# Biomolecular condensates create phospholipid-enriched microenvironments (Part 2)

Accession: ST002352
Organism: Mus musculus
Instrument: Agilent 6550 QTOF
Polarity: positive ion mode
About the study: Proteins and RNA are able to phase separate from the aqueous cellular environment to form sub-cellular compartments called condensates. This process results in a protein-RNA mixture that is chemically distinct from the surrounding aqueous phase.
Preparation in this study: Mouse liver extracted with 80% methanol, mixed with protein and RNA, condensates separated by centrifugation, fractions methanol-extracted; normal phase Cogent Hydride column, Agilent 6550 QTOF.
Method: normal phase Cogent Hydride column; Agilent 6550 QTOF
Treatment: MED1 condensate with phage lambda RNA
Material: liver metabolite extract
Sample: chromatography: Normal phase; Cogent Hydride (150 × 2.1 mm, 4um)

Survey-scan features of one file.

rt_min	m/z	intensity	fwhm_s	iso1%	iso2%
14.26	233.1	3.2e4	185	-	-
14.26	372.1	2.7e4	35	-	-
15.43	233.1	2.6e4	42	-	-
16.11	233.1	2.4e4	10	-	-
16.47	119.1	2.9e4	15	-	-
17.10	321.1	2.5e4	28	-	-
17.10	385.1	2.4e4	6	-	-
18.94	629.2	1.9e4	66	-	-
18.97	236.1	1.2e4	52	-	-
19.07	318.1	1.9e4	78	-	-
19.12	173.1	9.2e3	13	-	-
19.17	393.1	1.1e4	17	-	-
19.19	651.1	1.2e4	31	-	-
19.22	64.0	2.2e4	73	-	-
19.24	331.1	3.0e4	86	-	-
19.25	105.0	2.2e4	47	-	-
19.27	359.0	1.6e4	43	-	-
19.39	368.1	1.5e4	85	-	-
19.68	206.1	1.2e4	7	-	-
19.68	350.2	9.7e3	7	-	-
20.30	222.1	1.4e4	107	-	-
21.52	321.1	3.4e4	316	-	-
21.68	317.1	3.1e4	9	-	-
21.75	317.1	2.9e4	46	-	-
22.40	296.1	1.5e4	34	-	-
22.48	306.1	1.0e4	39	-	-
22.61	60.1	9.1e3	30	-	-
22.66	249.1	1.8e4	108	-	-
22.73	161.1	7.2e3	19	-	-
22.74	317.1	1.1e4	36	-	-
22.79	279.0	8.8e3	14	-	-
22.86	383.3	1.2e4	118	-	-
22.86	538.9	6.1e3	11	-	-
22.86	622.9	5.6e3	11	-	-
22.88	111.1	7.5e3	13	-	-
22.88	384.0	5.4e3	9	-	-
22.89	321.1	2.7e4	6	-	-
22.91	333.0	1.0e4	53	-	-
22.91	437.0	6.9e3	20	-	-
22.91	417.0	6.5e3	21	-	-
22.91	342.2	5.4e3	6	-	-
22.93	317.9	9.2e3	45	-	-
22.93	721.9	5.6e3	14	-	-
22.93	117.1	5.4e3	8	-	-
22.94	517.9	5.0e3	14	-	-
22.96	558.0	6.0e3	9	-	-
23.01	184.1	1.5e4	164	-	-
23.01	187.1	6.8e3	22	-	-
23.02	327.0	1.9e4	156	-	-
23.04	237.0	6.1e3	17	-	-
23.06	143.1	7.4e3	17	-	-
23.11	616.9	1.1e4	83	-	-
23.12	617.9	1.6e4	173	42	-
23.12	289.0	1.4e4	124	-	-
23.14	303.0	1.2e4	95	-	-
23.16	518.9	1.1e4	98	-	-
23.17	436.0	2.4e4	236	-	-
23.19	462.0	7.4e3	33	-	-
23.21	514.9	1.3e4	142	-	-
23.22	146.1	7.9e3	23	-	-
23.24	173.1	7.7e3	34	-	-
23.26	249.1	2.6e4	31	-	-
23.26	225.1	8.5e3	42	-	-
23.26	450.0	8.0e3	38	-	-
23.27	392.0	1.2e4	90	-	-
23.27	461.4	8.9e3	49	-	-
23.32	163.1	8.3e3	44	-	-
23.34	512.9	2.0e4	207	-	-
23.34	146.1	8.4e3	6	-	-
23.36	418.0	1.5e4	143	-	-
23.37	515.9	9.5e3	59	-	-
23.39	249.1	2.5e4	8	-	-
23.45	217.1	1.1e4	50	-	-
23.47	539.9	9.3e3	52	-	-
23.49	275.0	1.0e4	51	-	-
23.52	241.0	1.0e4	55	-	-
23.54	119.1	1.4e4	168	-	-
23.59	330.1	3.3e4	52	-	-
23.62	229.0	1.2e4	77	-	-
23.65	217.1	1.0e4	10	-	-
23.67	236.1	3.3e4	154	-	-
23.69	357.0	2.3e4	209	-	-
23.72	306.1	1.5e4	123	-	-
23.75	330.1	3.0e4	7	-	-
23.77	250.0	3.0e4	129	-	-
23.84	342.0	1.8e4	139	-	-
23.87	528.0	1.0e4	18	-	-
23.87	616.9	9.9e3	4	-	-
23.89	367.2	1.7e4	179	-	-
23.89	215.0	1.5e4	114	-	-
23.89	262.0	1.5e4	127	-	-
23.89	217.1	1.2e4	10	-	-
23.95	225.1	9.9e3	11	-	-
23.98	340.0	1.6e4	162	-	-
24.00	435.0	1.2e4	124	-	-
24.02	280.0	2.6e4	192	-	-
24.02	372.0	1.7e4	144	-	-
24.13	222.1	2.0e4	324	-	-
24.22	279.0	1.5e4	132	-	-
24.22	217.1	9.9e3	11	-	-
